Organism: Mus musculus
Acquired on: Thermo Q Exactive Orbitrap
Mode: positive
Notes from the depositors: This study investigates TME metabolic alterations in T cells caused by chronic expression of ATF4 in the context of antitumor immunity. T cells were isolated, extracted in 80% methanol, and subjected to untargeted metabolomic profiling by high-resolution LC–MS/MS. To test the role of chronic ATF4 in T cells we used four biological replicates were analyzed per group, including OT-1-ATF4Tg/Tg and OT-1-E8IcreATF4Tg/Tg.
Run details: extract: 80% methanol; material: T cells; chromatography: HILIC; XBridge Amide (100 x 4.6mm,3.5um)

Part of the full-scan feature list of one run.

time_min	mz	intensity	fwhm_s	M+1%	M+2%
5.07	276.1338	5.3e4	134	-	-
5.07	288.2528	4.4e4	48	-	-
5.07	270.3153	4.3e4	20	-	-
5.07	814.6843	2.9e4	36	-	-
5.07	132.1423	2.3e4	22	-	-
5.07	122.0634	1.9e4	36	-	-
5.10	452.2293	9.4e4	48	-	-
5.10	415.1546	7.7e4	34	-	-
5.10	171.1126	7.6e4	92	-	-
5.10	118.0822	7.6e4	39	-	-
5.10	99.0552	5.1e4	114	-	-
5.10	393.1992	4.9e4	41	-	-
5.10	508.5811	4.9e4	48	44	-
5.10	838.5545	4.4e4	34	-	-
5.10	704.5753	3.3e4	31	-	-
5.10	785.3359	2.9e4	27	-	-
5.10	768.4216	2.2e4	12	-	-
5.10	136.0504	1.9e4	17	-	-
5.13	74.0964	3.9e5	22	-	-
5.13	195.1602	2.9e5	66	11	-
5.13	198.1235	2.9e4	140	-	-
5.13	205.1505	2.8e4	15	-	-
5.13	85.0840	2.3e4	10	-	-
5.13	80.0369	1.9e4	24	-	-
5.16	205.1696	5.9e4	34	-	-
5.16	228.1128	3.3e4	82	-	-
5.16	192.0395	2.2e4	42	-	-
5.16	104.0528	1.8e4	49	-	-
5.19	395.1790	1.3e5	46	-	-
5.19	840.5706	5.8e4	32	55	-
5.19	812.5403	4.1e4	36	-	-
5.19	814.5557	3.7e4	25	-	-
5.19	332.3307	3.4e4	14	-	-
5.19	816.7007	2.4e4	22	-	-
5.19	191.0813	2.4e4	32	-	-
5.19	244.1546	1.9e4	14	-	-
5.21	451.2257	3.9e5	41	-	-
5.21	132.0971	3.3e5	34	-	-
5.21	132.0844	7.2e4	32	-	-
5.21	788.5410	6.5e4	24	54	-
5.21	393.1518	4.6e4	10	-	-
5.24	132.0967	3.2e5	34	-	-
5.24	762.5251	1.5e5	24	43	-
5.24	99.0916	1.9e4	14	-	-
5.27	340.3930	3.9e5	14	27	-
5.27	703.5722	7.4e4	32	-	-
5.27	368.4243	2.9e4	14	-	-
5.27	828.5113	2.6e4	27	-	-
5.27	309.1262	2.4e4	19	-	-
5.27	210.1235	1.9e4	29	-	-
5.30	790.5565	4.9e5	25	48	12
5.30	880.5880	1.6e5	22	47	-
5.30	882.6032	1.4e5	20	49	-
5.30	312.3618	1.1e5	12	-	-
5.30	815.6961	4.2e4	36	-	-
5.30	166.0934	3.3e4	31	-	-
5.30	130.0975	3.0e4	111	-	-
5.30	215.1025	1.9e4	32	-	-
5.33	854.5719	7.5e4	19	46	-
5.33	95.0239	6.6e4	153	-	-
5.33	522.5966	4.4e4	51	-	-
5.33	409.1430	3.1e4	34	-	-
5.33	565.4532	2.4e4	12	-	-
5.33	220.9972	2.1e4	8	-	-
5.33	554.6129	2.0e4	29	-	-
5.36	476.4064	9.2e4	24	30	-
5.36	140.0689	1.9e4	53	-	-
5.41	256.2995	1.2e5	9	-	-
5.41	168.0654	4.1e4	36	-	-
5.44	234.9168	1.2e5	60	-	-
5.44	148.9609	1.0e5	46	-	-
5.44	270.3152	5.3e4	9	-	-
5.44	273.1888	2.8e4	15	-	-
5.44	338.1606	2.0e4	34	-	-
5.47	414.2146	3.2e5	7	20	5
5.47	218.9429	2.7e5	58	-	-
5.47	434.3117	1.7e5	7	-	-
5.47	164.9349	8.7e4	46	-	-
5.47	304.1667	8.6e4	15	-	-
5.47	398.2406	7.9e4	7	-	-
5.47	220.9410	4.3e4	56	-	-
5.47	272.1501	3.5e4	116	-	-
5.47	818.5886	2.4e4	24	-	-
5.47	663.5256	2.3e4	17	-	-
5.50	170.0810	1.8e5	38	-	-
5.50	161.0919	1.1e5	49	-	-
5.50	524.3711	6.9e4	9	-	-
5.50	300.9455	4.8e4	50	-	-
5.50	846.6178	2.7e4	20	-	-
5.50	316.2112	2.2e4	41	-	-
5.50	208.0134	2.2e4	95	-	-
5.50	574.4791	2.1e4	12	-	-
5.50	409.1832	2.1e4	22	-	-
5.50	246.1333	1.9e4	22	-	-
5.50	130.1227	1.8e4	12	-	-
5.53	371.2281	5.1e4	26	-	-
5.53	522.3548	4.4e4	12	-	-
5.53	161.9927	3.8e4	112	-	-
5.53	319.1659	2.7e4	60	-	-
5.53	336.1923	2.3e4	55	-	-
